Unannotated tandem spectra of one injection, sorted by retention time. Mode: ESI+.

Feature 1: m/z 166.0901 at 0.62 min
77.0403  14; 79.0547  6; 91.0543  13; 93.0701  5; 95.0492  3
102.0466  2; 103.0558  100; 104.0576  9; 105.0458  18; 118.0659  2
119.0728  6; 120.0826  85; 121.0846  6

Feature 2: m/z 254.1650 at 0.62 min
98.0638  12; 99.0636  9; 122.0943  4; 125.0738  12; 137.0554  6
153.0623  5; 165.0534  6; 166.1278  11; 167.1190  49; 194.1035  6
195.1139  100; 196.1152  10; 217.1168  6; 238.1322  5

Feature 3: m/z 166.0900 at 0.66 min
77.0400  14; 79.0545  3; 91.0542  10; 93.0691  6; 95.0498  4
102.0458  2; 103.0549  100; 104.0577  6; 105.0470  12; 118.0668  4
119.0749  2; 120.0825  63; 121.0832  4

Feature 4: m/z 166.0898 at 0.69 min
77.0396  11; 79.0536  9; 91.0548  19; 93.0695  7; 95.0480  3
102.0471  6; 103.0547  100; 104.0596  11; 105.0456  12; 107.0528  3
119.0749  3; 120.0822  83; 121.0863  5; 122.0873  2

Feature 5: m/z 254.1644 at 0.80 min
70.0666  6; 84.0850  5; 86.0956  7; 98.0620  14; 120.0748  6
125.0735  6; 153.0548  7; 154.0737  5; 167.1200  21; 168.1222  7
195.1135  100; 196.1139  12; 204.1226  6; 216.9389  5

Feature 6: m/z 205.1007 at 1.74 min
91.0562  15; 115.0536  46; 117.0602  25; 118.0662  96; 119.0695  14
130.0642  13; 132.0841  14; 142.0652  33; 143.0738  100; 144.0811  67
146.0605  96; 147.0633  14; 159.0900  30; 170.0623  23

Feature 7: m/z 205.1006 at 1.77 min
91.0547  25; 115.0539  38; 117.0592  33; 118.0660  100; 119.0686  16
130.0660  30; 132.0792  27; 142.0665  30; 143.0739  71; 144.0789  40
146.0599  94; 159.0937  22; 170.0593  15; 188.0719  13

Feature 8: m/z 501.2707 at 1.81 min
115.0507  12; 143.0820  12; 157.1331  36; 184.1019  28; 185.1293  37
187.1060  13; 195.0728  18; 196.0622  14; 203.1040  100; 241.0782  12
247.1136  17; 272.1163  12; 283.0933  26; 317.1461  29

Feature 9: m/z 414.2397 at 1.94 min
70.0652  5; 71.0669  6; 116.0785  5; 130.0527  21; 143.1133  11
147.0779  36; 166.0496  4; 169.1327  4; 171.1518  6; 213.1250  24
226.1151  4; 227.0988  12; 244.1296  100; 245.1255  9

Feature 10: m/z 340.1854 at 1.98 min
84.0462  17; 110.0722  100; 130.0544  16; 155.0937  30; 199.1175  16
221.1042  15; 227.1165  19; 253.1653  22; 266.1291  50; 286.1493  24
287.1156  24; 288.1097  50; 305.1334  32; 323.1427  28

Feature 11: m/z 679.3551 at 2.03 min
147.0820  13; 235.0807  14; 244.1286  100; 249.0988  24; 266.1270  34
299.1572  13; 304.1042  18; 322.1130  38; 331.1646  20; 407.1912  17
408.2324  28; 435.1956  19; 436.2370  29; 437.2295  13

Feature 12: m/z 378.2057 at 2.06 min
72.0816  25; 84.0793  21; 102.0486  14; 110.0733  16; 116.0725  40
119.0536  13; 136.0774  100; 137.0831  19; 177.0985  13; 190.1204  28
217.1459  15; 221.1086  15; 235.1432  58; 244.1609  18

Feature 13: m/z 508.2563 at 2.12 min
86.0987  12; 110.0726  100; 120.0841  9; 136.0756  10; 141.0711  10
156.0770  12; 203.1317  9; 209.1044  16; 227.1135  96; 391.2098  39
392.2086  15; 419.2055  13; 437.2134  8; 508.2515  36

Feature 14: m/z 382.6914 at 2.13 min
110.0739  29; 120.0795  29; 147.1080  21; 167.0832  32; 183.1487  26
195.0763  21; 196.0593  39; 215.1385  30; 217.1231  23; 220.1092  22
244.1656  100; 259.1366  30; 266.1277  27; 286.1714  26

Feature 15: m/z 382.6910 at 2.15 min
84.0442  39; 110.0714  70; 155.0903  44; 167.0840  81; 178.0498  57
195.0769  38; 196.0645  76; 207.1280  40; 213.0894  45; 215.1369  49
217.1298  49; 244.1662  100; 259.1343  39; 266.1275  71

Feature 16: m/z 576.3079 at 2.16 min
101.0699  17; 110.0732  19; 155.0864  27; 217.1212  100; 226.1199  24
229.1535  29; 235.1239  20; 266.1262  34; 314.1761  94; 315.1744  23
331.1580  23; 339.2012  18; 363.1782  46; 428.2125  20

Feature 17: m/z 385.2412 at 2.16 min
70.0656  59; 110.0733  60; 129.1018  29; 147.1111  32; 155.0910  37
167.0786  30; 195.0781  51; 196.0612  36; 215.1371  100; 217.1388  33
237.1279  33; 244.1669  70; 266.1271  32; 314.6582  50

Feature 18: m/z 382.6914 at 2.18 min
110.0721  100; 130.0825  25; 155.0902  33; 167.0840  39; 178.0514  25
185.0921  36; 195.0821  27; 215.1370  70; 217.1307  40; 244.1640  84
249.1031  32; 259.1353  29; 264.1357  27; 266.1255  58

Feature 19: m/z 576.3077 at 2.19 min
70.0666  25; 110.0709  44; 155.0938  48; 217.1208  100; 226.1187  35
229.1523  42; 235.1188  69; 259.1368  25; 266.1265  44; 314.1718  74
315.1612  26; 363.1790  84; 428.2192  34; 500.2342  25

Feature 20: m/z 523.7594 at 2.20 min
70.0681  14; 86.0970  18; 129.1012  20; 169.1320  17; 205.1255  13
217.1217  10; 227.1049  22; 244.1327  100; 245.1221  17; 246.1165  11
251.1213  11; 299.2028  11; 314.1714  16; 341.2208  27

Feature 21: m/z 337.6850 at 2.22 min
70.0670  33; 72.0837  16; 130.0507  31; 136.0761  20; 143.1190  69
147.0787  65; 166.0952  15; 171.1091  12; 210.1031  11; 227.1040  39
233.1300  96; 234.1290  21; 244.1291  100; 245.1345  17

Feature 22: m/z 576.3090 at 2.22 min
70.0667  31; 110.0728  36; 155.0902  37; 217.1204  88; 235.1246  62
244.1290  41; 249.1040  30; 259.1309  51; 266.1230  32; 314.1708  100
363.1753  52; 391.1758  39; 428.2145  44; 500.2375  43

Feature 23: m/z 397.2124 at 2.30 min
70.0668  30; 136.0803  11; 143.1158  11; 157.0790  10; 169.0578  15
169.1289  10; 183.1484  32; 213.0610  9; 229.1547  100; 239.7788  10
242.1335  9; 353.1330  9; 363.7154  9; 370.1987  9

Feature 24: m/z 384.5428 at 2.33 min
70.0663  36; 110.0735  83; 155.0900  40; 207.1251  20; 215.1432  91
217.1194  20; 219.1063  17; 235.1231  39; 237.1215  41; 259.1365  100
266.1247  56; 272.1676  24; 315.1555  51; 363.1830  21

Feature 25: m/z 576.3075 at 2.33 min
110.0725  33; 127.0899  30; 136.0795  45; 217.1279  99; 218.1327  30
226.1204  34; 229.1561  31; 235.1200  44; 245.1294  100; 266.1248  33
314.1728  94; 331.1634  74; 363.1846  51; 428.2137  91

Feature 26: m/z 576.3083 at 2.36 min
110.0706  50; 136.0761  26; 183.1452  33; 211.1447  30; 217.1217  74
223.1547  27; 230.1104  31; 235.1177  26; 245.1273  44; 248.1109  27
251.1463  31; 266.1245  68; 314.1721  100; 363.1789  50

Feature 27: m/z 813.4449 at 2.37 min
183.1483  77; 211.1464  83; 215.1384  26; 217.1180  23; 218.1278  23
286.1385  27; 294.1838  34; 312.1917  63; 318.1648  34; 383.1921  44
510.2930  33; 528.3044  100; 529.3097  26; 597.3325  58

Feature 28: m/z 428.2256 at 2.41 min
70.0667  16; 110.0746  15; 116.0720  16; 155.0833  20; 169.0952  12
186.1322  17; 197.1266  19; 215.1418  100; 216.1409  19; 221.1040  12
235.1167  13; 269.1138  18; 284.1269  19; 380.1758  15

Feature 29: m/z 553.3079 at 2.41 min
133.0635  16; 184.1493  25; 195.1124  12; 205.0982  15; 211.1362  22
213.0931  17; 229.1552  53; 230.1168  100; 244.1323  34; 245.1147  63
296.1960  16; 324.1758  16; 326.2052  20; 440.2556  21

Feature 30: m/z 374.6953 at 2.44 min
70.0678  13; 84.0815  21; 104.0541  13; 120.0818  24; 122.0619  24
129.1053  17; 147.1111  33; 167.0811  100; 185.0947  34; 217.1393  34
226.1541  26; 233.0945  21; 244.1658  79; 245.1664  19

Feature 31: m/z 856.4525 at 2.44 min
215.1444  15; 256.1336  18; 284.1243  100; 285.1281  28; 369.2184  24
397.2082  55; 398.2040  25; 478.2664  15; 496.2740  39; 643.3299  70
644.3262  27; 645.3312  19; 709.3986  20; 710.3915  14

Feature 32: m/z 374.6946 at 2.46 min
70.0632  9; 84.0771  15; 120.0796  16; 147.1120  24; 167.0817  80
168.0848  10; 185.0919  38; 217.1353  54; 226.1584  22; 233.0954  22
244.1663  100; 245.1592  17; 251.1419  10; 265.1187  10

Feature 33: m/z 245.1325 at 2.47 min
70.0667  14; 98.0624  14; 103.0555  14; 120.0812  26; 121.0849  14
131.0860  9; 148.0812  10; 153.0667  21; 154.0741  100; 158.0551  9
172.1046  13; 197.0818  9; 200.0998  8; 217.1364  24

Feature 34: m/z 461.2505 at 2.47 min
70.0681  9; 132.1022  7; 143.0827  5; 157.0969  33; 169.1299  7
183.1487  12; 196.1077  5; 205.1007  27; 229.1545  100; 230.1579  7
233.0958  7; 263.1377  17; 307.1716  5; 360.2137  5

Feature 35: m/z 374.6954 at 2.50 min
70.0686  10; 104.0546  9; 120.0821  17; 122.0612  13; 129.1035  11
130.0905  13; 147.1142  35; 167.0816  100; 185.0917  48; 217.1327  25
218.1413  10; 226.1557  9; 243.1326  9; 244.1660  91

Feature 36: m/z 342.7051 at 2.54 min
70.0668  21; 86.0972  11; 88.0405  6; 102.0571  13; 185.1652  8
197.1396  8; 213.0878  21; 215.1398  100; 216.1435  15; 230.1157  18
240.1342  6; 243.1329  56; 248.1651  6; 266.1576  7

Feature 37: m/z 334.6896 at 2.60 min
70.0675  37; 86.0976  22; 139.0858  22; 156.1021  54; 157.1069  21
167.0813  97; 183.1415  35; 184.1099  41; 195.0762  52; 201.1248  100
212.1044  77; 229.1531  62; 239.1385  51; 309.1471  38

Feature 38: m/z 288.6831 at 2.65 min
70.0659  29; 95.0576  9; 110.0726  100; 111.0789  16; 116.0731  25
120.0785  9; 158.0630  7; 178.1326  82; 179.1392  12; 206.1348  8
220.1523  7; 223.1553  65; 224.1566  10; 251.1519  38

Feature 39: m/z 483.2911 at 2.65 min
86.0958  20; 98.0642  19; 126.0562  25; 153.1023  17; 154.0739  17
167.1122  23; 183.1474  84; 209.0855  15; 211.1459  50; 215.1382  100
216.1412  20; 245.1279  18; 269.1711  15; 280.2065  19

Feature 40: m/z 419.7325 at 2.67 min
120.0821  32; 127.0896  40; 155.0821  96; 183.1486  100; 213.0910  32
217.1355  55; 218.1374  24; 230.1152  84; 240.1696  27; 245.1285  25
252.1330  29; 257.1278  20; 337.2295  37; 399.1968  26

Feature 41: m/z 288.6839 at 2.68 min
70.0672  8; 93.0433  6; 95.0607  7; 110.0734  100; 111.0751  9
116.0739  9; 166.0630  6; 178.1365  55; 179.1348  8; 183.1496  9
206.1291  13; 223.1572  59; 224.1580  9; 251.1503  22

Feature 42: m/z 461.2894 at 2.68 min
102.0938  14; 110.0738  36; 126.0492  14; 169.1415  23; 197.1315  26
211.1396  18; 217.1180  18; 223.1581  21; 245.1232  18; 263.1404  100
266.1583  17; 327.8048  14; 330.1839  14; 360.1982  24

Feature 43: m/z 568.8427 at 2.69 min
196.1436  9; 198.1248  27; 211.1424  10; 213.0981  10; 214.0961  22
215.1400  15; 225.1169  11; 226.1197  57; 227.1434  16; 230.1140  100
339.2054  17; 348.7035  12; 445.2416  9; 468.2439  18

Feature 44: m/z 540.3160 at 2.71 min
86.0966  8; 141.1016  9; 155.1196  22; 181.1007  8; 183.1414  13
200.1405  72; 211.1441  12; 215.1398  100; 228.1332  12; 230.1214  7
296.6783  8; 308.1979  14; 391.2321  9; 409.2484  11

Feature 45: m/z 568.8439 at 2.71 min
70.0662  9; 133.0627  7; 198.1246  6; 213.0860  23; 214.1615  7
226.1183  37; 227.1182  7; 229.1487  7; 230.1141  100; 231.1180  7
339.2072  24; 340.2051  8; 468.2411  34; 469.2421  6

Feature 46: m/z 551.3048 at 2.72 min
140.0817  6; 155.1158  14; 183.1437  10; 200.1413  46; 215.1382  8
217.1370  11; 228.1346  18; 229.1556  59; 230.1489  6; 247.1167  9
325.1890  11; 326.2096  100; 327.2113  7; 437.7468  8

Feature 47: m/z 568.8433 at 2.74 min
70.0667  9; 183.1475  6; 186.1258  10; 198.1230  16; 213.0882  18
226.1201  63; 230.1145  100; 231.1179  12; 243.1367  9; 284.1282  11
339.2035  23; 468.2462  29; 469.2533  8; 553.3293  6

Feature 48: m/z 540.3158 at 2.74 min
70.0684  10; 86.0967  22; 183.1381  12; 195.1132  16; 200.1398  75
211.1461  14; 215.1387  100; 216.1441  25; 230.1168  15; 308.2024  20
365.2250  13; 391.2401  14; 426.2727  15; 440.2531  11

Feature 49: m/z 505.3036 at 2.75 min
70.0669  16; 133.0566  13; 136.0759  20; 198.1272  10; 213.0893  15
226.1210  71; 229.1584  84; 230.1153  100; 244.1754  10; 339.1996  19
340.1988  11; 438.2778  11; 453.7419  13; 468.2430  51

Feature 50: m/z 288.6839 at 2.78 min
70.0649  5; 86.0982  7; 93.0434  4; 95.0622  6; 110.0733  100
111.0757  6; 116.0714  16; 138.0731  7; 178.1347  62; 179.1331  5
206.1283  6; 223.1557  40; 224.1583  5; 251.1508  10

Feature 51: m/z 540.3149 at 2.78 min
155.1184  12; 183.1470  18; 195.1105  11; 200.1394  55; 211.1415  18
215.1418  100; 216.1405  14; 229.1463  12; 296.1542  10; 308.1967  12
313.1584  12; 391.2363  13; 409.2473  17; 519.2974  10

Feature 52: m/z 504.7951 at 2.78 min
136.0771  13; 181.1046  16; 197.1262  17; 198.1265  16; 213.0871  30
215.1378  16; 226.1216  46; 229.1504  14; 230.1150  100; 249.1566  17
307.1835  21; 325.1821  32; 339.2019  52; 468.2455  31

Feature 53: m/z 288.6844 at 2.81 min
70.0655  9; 86.0970  5; 95.0632  3; 110.0729  100; 111.0732  14
116.0724  21; 138.0659  5; 178.1337  58; 179.1372  10; 181.1032  3
206.1264  6; 223.1564  43; 224.1598  7; 251.1499  17

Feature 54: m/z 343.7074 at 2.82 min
110.0701  16; 112.0900  15; 120.0820  15; 140.1475  12; 141.1149  18
169.1071  29; 186.1375  13; 197.1088  20; 214.1329  100; 217.1366  11
218.1428  11; 223.1549  11; 229.1512  20; 311.1848  17

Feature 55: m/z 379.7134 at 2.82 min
70.0665  63; 84.0443  15; 120.0831  48; 143.1189  32; 169.1050  25
183.1130  20; 194.1225  22; 199.1081  44; 217.1327  100; 218.1400  30
227.1024  24; 229.1231  22; 245.1343  32; 268.1656  24

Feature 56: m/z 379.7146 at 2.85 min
70.0679  34; 84.0427  10; 120.0824  24; 143.1167  11; 171.1132  10
197.1240  11; 199.1095  38; 217.1355  100; 218.1398  21; 227.1073  21
229.1176  21; 245.1284  43; 268.1642  27; 316.1731  10

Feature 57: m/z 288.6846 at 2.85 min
70.0666  14; 83.0597  5; 86.0957  9; 93.0446  7; 95.0615  6
107.0597  4; 110.0736  100; 116.0736  12; 138.0680  5; 178.1343  46
206.1311  5; 223.1562  50; 224.1590  5; 251.1533  14

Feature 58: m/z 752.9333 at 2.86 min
169.1393  12; 215.1396  100; 226.1180  27; 263.1427  21; 308.1958  10
316.1869  22; 340.1633  41; 344.1858  14; 453.2434  34; 454.2513  12
486.2775  10; 489.2401  17; 610.3546  10; 639.3511  10

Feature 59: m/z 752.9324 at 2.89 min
155.0817  16; 199.1059  12; 215.1380  100; 216.1423  11; 226.1164  19
229.1548  30; 245.1181  11; 263.1343  13; 340.1601  27; 341.1755  11
425.2546  15; 453.2426  23; 522.2720  12; 654.3690  12

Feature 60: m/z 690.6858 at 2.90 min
226.1180  35; 229.1519  69; 235.1213  29; 266.1301  32; 269.1082  36
331.1614  100; 332.1653  28; 380.1724  42; 397.1641  30; 428.2129  75
429.2141  26; 485.2263  33; 485.7366  39; 533.7667  26

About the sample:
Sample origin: Pseudomonas aeruginosa
MS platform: microTOF LC
Sample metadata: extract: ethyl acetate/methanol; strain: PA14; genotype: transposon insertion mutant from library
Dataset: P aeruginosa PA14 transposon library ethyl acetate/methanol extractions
